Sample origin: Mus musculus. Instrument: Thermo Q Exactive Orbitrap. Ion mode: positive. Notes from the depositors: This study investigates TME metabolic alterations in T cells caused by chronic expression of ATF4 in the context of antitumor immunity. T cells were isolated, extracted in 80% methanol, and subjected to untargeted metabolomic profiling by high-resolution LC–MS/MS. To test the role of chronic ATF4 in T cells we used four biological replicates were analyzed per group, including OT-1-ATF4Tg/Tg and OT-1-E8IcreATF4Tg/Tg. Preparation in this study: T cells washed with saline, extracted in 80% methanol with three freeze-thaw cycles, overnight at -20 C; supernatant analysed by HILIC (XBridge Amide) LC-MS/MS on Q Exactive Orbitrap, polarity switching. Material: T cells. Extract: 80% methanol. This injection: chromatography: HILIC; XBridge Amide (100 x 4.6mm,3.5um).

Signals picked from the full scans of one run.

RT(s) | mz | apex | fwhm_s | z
1526 | 202.1798 | 9.8e4 | 58 | -
1526 | 376.2576 | 7.3e4 | 5 | -
1526 | 227.1750 | 6.9e4 | 38 | -
1526 | 449.3478 | 4.6e4 | 5 | -
1526 | 139.1057 | 2.3e4 | 25 | -
1527 | 124.0926 | 3.1e4 | 5 | -
1528 | 249.1705 | 2.2e4 | 15 | -
1529 | 164.1180 | 2.7e4 | 43 | -
1529 | 83.0517 | 8.1e4 | 6 | -
1529 | 135.0915 | 2.4e4 | 22 | -
1529 | 132.1204 | 2.1e4 | 5 | -
1529 | 118.0905 | 2.1e4 | 9 | -
1529 | 192.1128 | 2.0e4 | 32 | -
1530 | 221.2008 | 2.5e4 | 9 | -
1530 | 148.1118 | 2.1e4 | 9 | -
1533 | 124.0911 | 3.8e4 | 34 | -
1533 | 118.0902 | 2.6e4 | 8 | -
1534 | 82.0526 | 3.6e5 | 14 | -
1534 | 132.0968 | 8.1e4 | 17 | -
1534 | 83.0504 | 5.3e4 | 3 | -
1535 | 132.1115 | 3.1e4 | 11 | -
1535 | 176.0917 | 2.4e4 | 7 | -
1535 | 132.1206 | 2.4e4 | 4 | -
1535 | 151.0615 | 2.2e4 | 8 | -
1535 | 393.2850 | 5.6e5 | 2 | -
1535 | 172.1078 | 2.1e4 | 34 | -
1537 | 82.0525 | 3.7e5 | 15 | -
1537 | 83.0805 | 3.7e4 | 8 | -
1537 | 83.0399 | 3.6e4 | 6 | -
1537 | 93.0447 | 2.1e4 | 28 | -
1538 | 132.1207 | 2.8e4 | 9 | -
1538 | 118.0905 | 2.5e4 | 9 | -
1538 | 194.1649 | 2.1e4 | 15 | -
1538 | 74.0986 | 2.0e4 | 9 | -
1538 | 394.3514 | 2.2e4 | 5 | -
1541 | 132.1125 | 2.7e4 | 10 | -
1541 | 170.1649 | 2.5e4 | 13 | -
1543 | 83.0520 | 8.9e4 | 4 | -
1543 | 202.1076 | 2.0e4 | 9 | -
1544 | 209.1111 | 2.3e4 | 23 | -
1544 | 87.0551 | 2.0e4 | 21 | -
1544 | 139.1057 | 2.4e4 | 11 | -
1545 | 133.0989 | 3.9e4 | 25 | -
1545 | 156.1017 | 2.0e4 | 8 | -
1547 | 393.2850 | 3.9e5 | 3 | 1
1547 | 84.0573 | 3.7e5 | 55 | -
1547 | 132.1123 | 2.5e4 | 2 | -
1547 | 314.1602 | 2.2e4 | 7 | -
1547 | 205.1696 | 3.4e5 | 5 | -
1547 | 179.1540 | 2.7e4 | 18 | -
1547 | 153.1132 | 2.1e4 | 40 | -
1548 | 176.1390 | 2.7e4 | 7 | -
1549 | 83.0803 | 4.3e4 | 11 | -
1550 | 83.0696 | 8.1e4 | 2 | -
1550 | 421.3164 | 6.0e4 | 6 | -
1550 | 83.0406 | 3.5e4 | 4 | -
1551 | 84.0573 | 3.6e5 | 7 | -
1551 | 121.0162 | 2.0e4 | 5 | -
1553 | 393.2851 | 4.3e5 | 2 | -
1553 | 132.0975 | 8.8e4 | 20 | -
1556 | 251.1287 | 2.2e4 | 10 | -
